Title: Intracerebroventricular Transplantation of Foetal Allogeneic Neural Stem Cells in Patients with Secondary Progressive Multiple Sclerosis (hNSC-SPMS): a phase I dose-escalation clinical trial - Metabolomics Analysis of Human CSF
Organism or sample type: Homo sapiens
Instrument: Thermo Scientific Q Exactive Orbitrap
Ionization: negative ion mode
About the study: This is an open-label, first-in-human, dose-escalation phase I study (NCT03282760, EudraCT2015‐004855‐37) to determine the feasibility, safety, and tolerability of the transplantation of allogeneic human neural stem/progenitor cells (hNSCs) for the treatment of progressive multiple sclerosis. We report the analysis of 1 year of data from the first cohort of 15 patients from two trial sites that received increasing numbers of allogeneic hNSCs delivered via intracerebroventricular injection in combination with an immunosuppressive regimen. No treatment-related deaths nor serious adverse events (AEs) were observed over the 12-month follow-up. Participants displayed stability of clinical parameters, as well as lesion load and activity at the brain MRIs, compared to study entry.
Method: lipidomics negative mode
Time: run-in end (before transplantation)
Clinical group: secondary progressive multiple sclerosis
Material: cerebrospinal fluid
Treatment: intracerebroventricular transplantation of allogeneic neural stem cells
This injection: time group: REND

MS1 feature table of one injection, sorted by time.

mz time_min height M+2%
224.6724 2.63 3.3e4 -
161.0709 2.63 2.7e4 -
720.3552 2.63 2.4e4 -
175.0868 2.63 2.3e4 -
417.3227 2.64 9.2e4 -
236.1398 2.64 3.5e4 -
248.1405 2.64 3.5e4 -
236.9768 2.64 3.0e4 -
174.9915 2.64 2.7e4 -
270.1814 2.64 2.1e4 -
137.0708 2.65 8.0e4 -
279.2331 2.65 6.5e4 -
176.0820 2.65 4.8e4 -
168.1019 2.65 4.1e4 -
184.0971 2.65 3.4e4 -
141.0657 2.65 3.3e4 -
214.1444 2.65 3.1e4 -
138.0548 2.65 2.8e4 -
151.0501 2.65 2.8e4 -
168.0657 2.65 2.1e4 -
147.0552 2.65 2.0e4 -
194.0926 2.65 2.0e4 -
156.1018 2.65 1.8e4 -
493.0689 2.65 6.2e4 -
167.0897 2.65 2.2e4 -
339.2002 2.66 2.6e4 -
166.9927 2.66 2.3e4 -
211.1333 2.66 2.1e4 -
202.0977 2.66 1.9e4 -
286.1664 2.67 4.9e4 -
255.1349 2.67 2.8e4 -
818.1780 2.67 2.8e4 -
204.0259 2.67 2.2e4 -
143.0701 2.67 2.0e4 -
210.1128 2.67 2.0e4 -
157.0607 2.67 2.0e4 -
169.0973 2.67 4.7e4 -
467.2863 2.67 4.5e4 -
154.0975 2.67 1.7e4 -
135.0470 2.68 9.6e4 -
